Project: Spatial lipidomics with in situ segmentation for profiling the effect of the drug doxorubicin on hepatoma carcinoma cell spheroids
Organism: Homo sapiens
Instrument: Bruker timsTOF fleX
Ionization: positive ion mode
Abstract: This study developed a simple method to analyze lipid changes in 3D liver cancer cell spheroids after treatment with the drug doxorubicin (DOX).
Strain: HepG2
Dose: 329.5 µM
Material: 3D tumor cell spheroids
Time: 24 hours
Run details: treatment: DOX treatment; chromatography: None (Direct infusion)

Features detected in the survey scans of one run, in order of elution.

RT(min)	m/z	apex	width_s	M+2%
0.07	570.919	1.7e4	0	11
0.07	587.921	1.0e4	0	-
0.07	723.935	5.6e3	0	-
0.07	569.912	4.6e3	0	-
0.07	777.853	4.0e3	0	24
0.09	570.918	1.2e4	0	10
0.09	357.973	8.0e3	0	80
0.09	587.921	7.0e3	0	10
0.09	497.982	5.6e3	0	-
0.09	375.984	4.9e3	1	-
0.09	723.934	4.8e3	0	-
0.09	250.916	4.6e3	0	-
0.11	570.918	1.0e4	0	10
0.11	587.921	6.6e3	0	8
0.11	359.972	5.5e3	0	-
0.11	497.982	4.5e3	0	16
0.11	723.935	4.4e3	0	-
0.11	375.983	4.8e3	0	-
0.12	274.270	5.2e3	2	-
0.12	433.233	4.5e3	0	-
0.12	570.919	1.3e4	0	8
0.12	587.921	7.0e3	0	10
0.12	359.972	6.2e3	1	-
0.12	375.983	5.9e3	1	-
0.12	723.935	5.3e3	0	15
0.12	497.982	4.3e3	1	13
0.13	365.013	1.1e4	0	-
0.14	570.918	1.5e4	0	10
0.14	587.921	8.5e3	0	8
0.14	569.911	4.3e3	0	-
0.14	723.934	3.9e3	0	12
0.15	365.013	7.5e3	0	-
0.15	347.003	5.0e3	0	-
0.15	570.918	1.1e4	0	-
0.15	587.921	6.9e3	0	-
0.15	250.916	4.0e3	0	-
0.16	382.821	1.7e4	0	-
0.16	496.715	1.4e4	0	-
0.16	495.708	5.2e3	0	-
0.16	570.918	1.6e4	1	9
0.16	357.973	1.3e4	1	-
0.16	587.921	1.1e4	1	9
0.16	375.983	7.9e3	1	-
0.16	723.935	5.2e3	1	-
0.16	719.940	4.8e3	1	29
0.16	569.911	4.7e3	1	-
0.16	379.978	4.5e3	1	-
0.16	777.853	4.3e3	1	21
0.17	433.233	5.7e3	2	12
0.17	365.013	2.0e4	0	2
0.17	347.003	1.3e4	0	-
0.17	501.028	6.6e3	0	-
0.17	364.005	6.5e3	0	-
0.17	345.996	5.6e3	0	-
0.17	210.988	5.4e3	0	-
0.17	386.995	5.2e3	0	-
0.17	192.978	5.0e3	0	-
0.17	383.023	4.6e3	0	-
0.18	359.972	6.6e3	0	-
0.18	497.982	5.6e3	0	-
0.18	245.040	4.7e3	0	-
0.18	247.084	4.5e3	1	-
0.18	363.976	7.8e3	0	-
0.18	365.013	1.2e4	0	-
0.18	347.003	7.2e3	0	-
0.18	364.005	5.6e3	0	-
0.18	345.995	4.2e3	0	-
0.19	344.965	1.8e4	0	-
0.20	365.013	4.4e3	0	-
0.20	357.972	9.2e3	0	71
0.20	570.918	9.2e3	1	-
0.20	375.983	5.9e3	0	-
0.20	433.233	5.6e3	1	-
0.20	497.981	4.6e3	0	-
0.20	247.084	4.2e3	0	-
0.20	723.935	4.0e3	1	17
0.20	274.270	4.8e3	0	-
0.21	192.978	4.1e3	0	-
0.21	365.013	1.0e4	0	-
0.21	347.002	7.1e3	0	-
0.21	210.988	4.5e3	0	-
0.21	357.973	8.1e3	1	-
0.21	570.918	7.4e3	0	-
0.21	359.972	5.8e3	1	-
0.21	587.921	5.2e3	0	-
0.21	375.983	4.6e3	1	-
0.21	497.982	4.2e3	2	-
0.21	433.233	8.7e3	1	-
0.21	274.270	6.0e3	1	-
0.23	333.014	7.0e3	0	-
0.23	245.041	5.4e3	0	-
0.23	250.916	5.4e3	1	-
0.23	381.813	2.3e4	1	-
0.23	274.270	4.1e3	1	-
0.24	333.014	7.7e3	0	-
0.24	274.039	7.1e3	1	-
0.24	250.915	4.9e3	1	-
0.25	357.973	8.1e3	1	-
0.25	274.270	6.1e3	1	-
0.25	433.233	5.8e3	1	-
0.25	375.983	5.4e3	1	-
0.25	247.085	4.3e3	1	-
0.25	365.013	1.3e4	0	3
0.25	347.002	8.5e3	1	6
0.25	210.988	6.8e3	0	-
0.25	364.005	5.6e3	0	-
0.25	192.977	5.3e3	0	-
0.25	345.995	5.1e3	0	-
0.25	587.921	5.8e3	1	-
0.26	333.014	4.2e3	0	-
0.26	570.918	9.2e3	1	11
0.26	357.973	8.9e3	1	64
0.26	375.983	5.1e3	1	12
0.26	497.982	4.2e3	1	15
0.26	433.233	4.1e3	1	-
0.26	210.988	4.5e3	0	-
0.27	362.973	2.3e4	1	5
0.27	587.921	4.7e3	1	-
0.27	357.973	6.4e3	1	62
0.27	250.916	5.5e3	0	-
0.27	433.233	4.3e3	0	-
0.28	570.918	9.0e3	1	-
0.29	365.013	6.8e3	1	3
0.29	347.003	4.8e3	1	-
0.29	333.014	1.3e4	0	-
0.29	570.918	1.1e4	0	12
0.29	357.973	1.0e4	0	63
0.29	375.983	6.6e3	0	-
0.29	587.921	5.9e3	0	-
0.29	497.982	5.6e3	0	17
0.29	247.085	4.3e3	0	-
0.30	250.916	6.9e3	1	-
0.30	364.810	8.1e3	1	-
0.30	246.806	6.4e3	1	-
0.30	360.701	5.7e3	1	-
0.30	386.812	3.9e3	1	-
0.31	570.918	1.0e4	1	-
0.31	357.973	8.7e3	1	-
0.31	587.921	6.8e3	1	-
0.31	375.983	5.8e3	1	-
0.31	433.233	6.2e3	0	-
0.31	512.498	6.4e3	0	-
0.31	274.270	6.4e3	1	-
0.31	540.528	4.2e3	0	-
0.32	570.918	1.5e4	0	7
0.32	587.921	8.3e3	0	9
0.32	357.973	8.3e3	1	84
0.32	433.233	6.2e3	1	-
0.32	497.982	5.9e3	1	9
0.32	375.983	5.1e3	1	-
0.32	723.934	4.8e3	0	10
0.32	247.085	3.9e3	0	-
0.32	250.916	4.2e3	1	-
0.34	357.973	7.9e3	1	71
0.34	570.918	7.0e3	0	11
0.34	433.233	5.4e3	1	-
0.34	375.983	4.8e3	1	-
0.34	587.922	4.5e3	0	-
0.34	497.982	4.5e3	1	-
0.34	365.013	1.2e4	0	-
0.34	347.002	9.4e3	0	-
0.34	210.988	5.7e3	0	-
0.34	192.978	5.1e3	0	-
0.34	364.005	4.8e3	1	-
0.34	345.995	4.1e3	0	-
0.34	433.233	6.1e3	1	-
0.35	357.973	7.0e3	1	56
0.35	570.918	6.6e3	1	-
0.35	333.014	4.7e3	0	-
0.35	587.920	4.1e3	1	7
0.35	365.013	1.4e4	0	-
0.35	347.003	9.2e3	0	-
0.35	210.988	4.9e3	0	-
0.35	192.977	4.3e3	0	-
0.35	364.005	4.2e3	0	-
0.37	570.918	6.4e3	0	-
0.37	250.916	3.9e3	1	-
0.37	274.270	3.9e3	1	-
0.37	433.233	6.9e3	1	-
0.38	360.701	1.7e4	1	-
0.38	495.708	1.6e4	1	-
0.38	246.806	1.2e4	1	-
0.38	364.810	8.8e3	1	-
0.38	610.610	6.4e3	1	-
0.38	333.014	5.9e3	1	-
0.38	245.798	5.6e3	1	-
0.38	250.916	5.4e3	1	-
0.38	380.820	4.2e3	1	-
0.38	267.918	4.0e3	1	-
0.38	357.973	1.2e4	1	-
0.38	570.918	1.2e4	0	-
0.38	723.934	4.2e3	1	14
0.39	375.983	8.3e3	0	9
0.39	247.084	8.1e3	0	-
0.39	433.233	7.1e3	1	-
0.39	359.972	6.8e3	1	-
0.39	587.921	6.7e3	1	-
0.39	497.981	6.5e3	1	10
0.39	203.059	5.4e3	0	-
0.39	719.939	4.2e3	0	-
